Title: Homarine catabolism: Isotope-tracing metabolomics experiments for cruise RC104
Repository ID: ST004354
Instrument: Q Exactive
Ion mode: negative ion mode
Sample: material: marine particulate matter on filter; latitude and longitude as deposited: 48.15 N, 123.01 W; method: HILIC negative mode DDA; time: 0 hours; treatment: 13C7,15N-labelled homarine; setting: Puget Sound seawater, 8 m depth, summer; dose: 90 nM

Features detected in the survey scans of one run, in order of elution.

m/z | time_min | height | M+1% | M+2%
241.9229 | 11.45 | 1.3e4 | - | -
110.0428 | 11.45 | 1.3e4 | - | -
96.9105 | 11.45 | 1.2e4 | - | -
96.9761 | 11.47 | 8.3e4 | - | -
163.9864 | 11.47 | 3.2e4 | - | -
256.0952 | 11.47 | 2.8e4 | - | -
177.0773 | 11.47 | 2.3e4 | - | -
239.1397 | 11.47 | 1.3e4 | - | -
96.9588 | 11.47 | 1.2e4 | - | -
237.0016 | 11.47 | 1.1e4 | - | -
150.9584 | 11.49 | 3.4e4 | - | -
157.0001 | 11.49 | 2.2e4 | - | -
157.0608 | 11.49 | 1.8e4 | - | -
293.1757 | 11.49 | 1.7e4 | - | -
95.9748 | 11.51 | 6.1e4 | - | -
172.9570 | 11.51 | 2.4e4 | - | -
156.9385 | 11.51 | 1.5e4 | - | -
200.9530 | 11.51 | 1.5e4 | - | -
319.3867 | 11.51 | 1.3e4 | - | -
61.0030 | 11.51 | 1.3e4 | - | -
160.9533 | 11.51 | 1.2e4 | - | -
61.0167 | 11.54 | 6.4e4 | - | -
212.1328 | 11.54 | 2.5e4 | - | -
96.9835 | 11.54 | 2.0e4 | - | -
92.9741 | 11.54 | 1.2e4 | - | -
134.9594 | 11.56 | 7.2e4 | - | -
211.2788 | 11.56 | 4.1e4 | - | -
97.9718 | 11.58 | 2.2e4 | - | -
208.9491 | 11.60 | 2.3e4 | - | -
253.9240 | 11.60 | 1.7e4 | - | -
158.9554 | 11.60 | 1.5e4 | - | -
195.9467 | 11.60 | 1.4e4 | - | -
271.9004 | 11.60 | 1.2e4 | - | -
127.8962 | 11.62 | 1.5e4 | - | -
190.0725 | 11.62 | 1.4e4 | - | -
191.0552 | 11.64 | 1.4e4 | - | -
275.9452 | 11.64 | 1.2e4 | - | -
103.9189 | 11.67 | 1.2e4 | - | -
221.9430 | 11.67 | 1.1e4 | - | -
302.9212 | 11.69 | 1.9e4 | - | -
220.9441 | 11.69 | 1.4e4 | - | -
106.9424 | 11.71 | 2.1e4 | - | -
136.8619 | 11.71 | 2.1e4 | - | -
251.4223 | 11.71 | 1.3e4 | - | -
331.1145 | 11.72 | 2.4e4 | - | -
125.8979 | 11.72 | 2.2e4 | - | -
173.0448 | 11.72 | 1.7e4 | - | -
92.0492 | 11.74 | 4.0e4 | - | -
208.9492 | 11.74 | 3.5e4 | - | -
127.0501 | 11.74 | 2.9e4 | - | -
283.6311 | 11.74 | 2.2e4 | - | -
185.0409 | 11.74 | 2.0e4 | - | -
61.0020 | 11.74 | 1.9e4 | - | -
129.0545 | 11.74 | 1.6e4 | - | -
168.0144 | 11.74 | 1.5e4 | - | -
116.8983 | 11.74 | 1.5e4 | - | -
133.0589 | 11.74 | 1.4e4 | - | -
211.0664 | 11.74 | 1.2e4 | - | -
118.0034 | 11.74 | 1.2e4 | - | -
131.0351 | 11.77 | 4.6e4 | - | -
61.0255 | 11.77 | 2.2e4 | - | -
171.1382 | 11.77 | 1.7e4 | - | -
123.6547 | 11.77 | 1.1e4 | - | -
100.9843 | 11.79 | 7.2e4 | - | -
211.2793 | 11.79 | 7.0e4 | - | -
212.8740 | 11.79 | 7.0e4 | - | -
61.0359 | 11.79 | 5.1e4 | - | -
116.9273 | 11.79 | 3.5e4 | - | -
300.9237 | 11.79 | 3.4e4 | - | -
212.3612 | 11.79 | 1.9e4 | - | -
161.0448 | 11.79 | 1.6e4 | - | -
216.0757 | 11.79 | 1.5e4 | - | -
118.0497 | 11.79 | 1.5e4 | - | -
113.0231 | 11.79 | 1.4e4 | - | -
123.6788 | 11.79 | 1.3e4 | - | -
264.9427 | 11.79 | 1.2e4 | - | -
212.1229 | 11.81 | 1.7e4 | - | -
212.2384 | 11.81 | 1.7e4 | - | -
215.0671 | 11.81 | 1.5e4 | - | -
348.8806 | 11.81 | 1.3e4 | - | -
199.1695 | 11.81 | 1.2e4 | - | -
212.1321 | 11.83 | 4.4e4 | - | -
193.9724 | 11.83 | 3.6e4 | - | -
146.0237 | 11.83 | 2.9e4 | - | -
215.0821 | 11.83 | 2.2e4 | - | -
211.7863 | 11.83 | 2.0e4 | - | -
232.9520 | 11.83 | 1.4e4 | - | -
212.1305 | 11.85 | 4.4e4 | - | -
270.0655 | 11.85 | 3.9e4 | - | -
255.9228 | 11.85 | 3.1e4 | - | -
102.9874 | 11.85 | 3.1e4 | - | -
256.9217 | 11.85 | 2.0e4 | - | -
230.9542 | 11.85 | 1.9e4 | - | -
238.9483 | 11.85 | 1.5e4 | - | -
100.0027 | 11.85 | 1.3e4 | - | -
75.0074 | 11.87 | 6.7e4 | - | -
212.2365 | 11.87 | 3.9e4 | - | -
211.9114 | 11.87 | 3.4e4 | - | -
312.3967 | 11.87 | 2.7e4 | - | -
264.9105 | 11.87 | 2.6e4 | - | -
